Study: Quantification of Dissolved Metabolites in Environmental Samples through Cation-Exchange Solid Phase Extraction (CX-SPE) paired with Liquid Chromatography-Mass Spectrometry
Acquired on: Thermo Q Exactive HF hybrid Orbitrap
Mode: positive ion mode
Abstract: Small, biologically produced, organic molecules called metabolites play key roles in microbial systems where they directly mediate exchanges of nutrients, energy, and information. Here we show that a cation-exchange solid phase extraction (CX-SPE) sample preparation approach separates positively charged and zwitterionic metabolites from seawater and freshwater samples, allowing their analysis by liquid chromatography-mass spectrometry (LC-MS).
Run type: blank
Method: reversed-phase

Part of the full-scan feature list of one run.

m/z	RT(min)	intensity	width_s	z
225.030	13.10	2.0e5	520	-
436.343	13.10	1.5e5	3	1
251.192	13.10	6.2e4	4	-
276.659	13.10	6.0e4	1	-
111.538	13.10	4.3e4	5	-
209.077	13.10	1.1e5	11	-
392.238	13.12	2.1e5	3	1
213.983	13.12	1.4e5	474	-
123.551	13.12	1.1e5	111	-
199.014	13.12	6.0e4	240	-
183.989	13.12	4.5e4	35	-
101.980	13.12	4.4e4	10	-
125.046	13.13	7.2e4	16	-
143.562	13.13	4.3e4	59	-
94.546	13.13	1.1e5	5	-
111.521	13.14	4.3e4	2	-
536.453	13.14	4.2e4	2	-
283.264	13.15	4.0e4	50	-
102.092	13.16	1.5e5	3	-
181.015	13.16	9.2e4	5	-
555.128	13.17	5.3e4	4	-
102.092	13.18	1.4e5	2	-
409.416	13.18	4.0e4	5	-
224.100	13.18	3.9e4	119	-
188.564	13.19	2.2e5	3	-
91.030	13.19	1.4e5	9	-
423.309	13.21	1.5e5	3	1
418.354	13.21	4.5e4	3	-
102.092	13.22	1.6e5	5	-
352.358	13.22	8.6e4	4	-
492.427	13.22	6.7e4	3	1
94.547	13.23	1.0e5	4	-
111.522	13.24	4.8e4	3	-
222.547	13.25	5.7e4	5	-
597.485	13.25	3.9e4	2	-
181.015	13.26	1.1e5	8	-
188.564	13.26	2.2e5	2	-
108.023	13.26	4.2e4	5	-
274.090	13.26	4.0e4	2	-
209.077	13.27	1.0e5	2	-
111.522	13.29	5.0e4	1	-
209.077	13.29	9.9e4	14	-
102.092	13.30	1.4e5	11	-
95.050	13.30	1.2e5	36	-
215.090	13.31	1.8e5	140	-
216.097	13.31	1.2e5	111	-
448.401	13.31	6.8e4	3	-
188.564	13.32	2.4e5	5	-
94.546	13.32	1.0e5	7	-
111.522	13.33	5.1e4	3	-
307.911	13.33	6.6e4	212	-
274.090	13.33	4.0e4	9	-
114.559	13.34	1.1e5	99	-
102.027	13.35	6.4e4	5	-
331.133	13.35	4.1e4	18	-
188.564	13.36	2.3e5	5	-
111.522	13.36	5.4e4	8	-
181.015	13.39	1.0e5	3	-
222.549	13.39	5.2e4	9	-
354.374	13.40	4.8e4	3	-
106.053	13.40	4.0e4	65	-
94.546	13.44	1.1e5	9	-
188.564	13.45	2.0e5	2	-
91.030	13.45	1.4e5	10	-
410.379	13.46	4.0e4	31	-
111.522	13.47	4.4e4	3	-
181.015	13.48	1.1e5	8	-
419.316	13.49	6.5e4	9	1
111.522	13.50	4.6e4	3	-
188.564	13.52	2.1e5	5	-
102.092	13.54	1.6e5	11	-
188.564	13.56	1.9e5	2	-
181.015	13.56	1.1e5	10	-
209.077	13.57	8.1e4	40	-
102.027	13.60	6.5e4	2	-
111.522	13.62	4.9e4	2	-
91.030	13.62	1.3e5	3	-
222.549	13.63	5.3e4	10	-
463.426	13.63	5.1e4	3	1
702.215	13.67	2.0e5	3	1
91.030	13.67	1.3e5	3	-
111.522	13.67	5.2e4	5	-
181.015	13.71	1.2e5	2	-
125.046	13.71	5.7e4	22	-
102.092	13.71	1.5e5	4	-
101.980	13.73	4.4e4	8	-
188.564	13.73	2.0e5	9	-
111.522	13.73	5.5e4	2	-
368.154	13.74	9.8e4	3	-
91.030	13.75	1.5e5	4	-
111.522	13.77	5.5e4	3	-
222.549	13.78	5.2e4	8	-
494.320	13.78	4.0e4	3	-
95.050	13.79	1.0e5	10	-
188.564	13.80	1.8e5	4	-
205.017	13.80	1.7e5	192	-
326.840	13.80	6.1e4	118	-
181.015	13.81	1.1e5	3	-
489.442	13.81	4.2e4	7	-
193.974	13.82	7.3e4	287	-
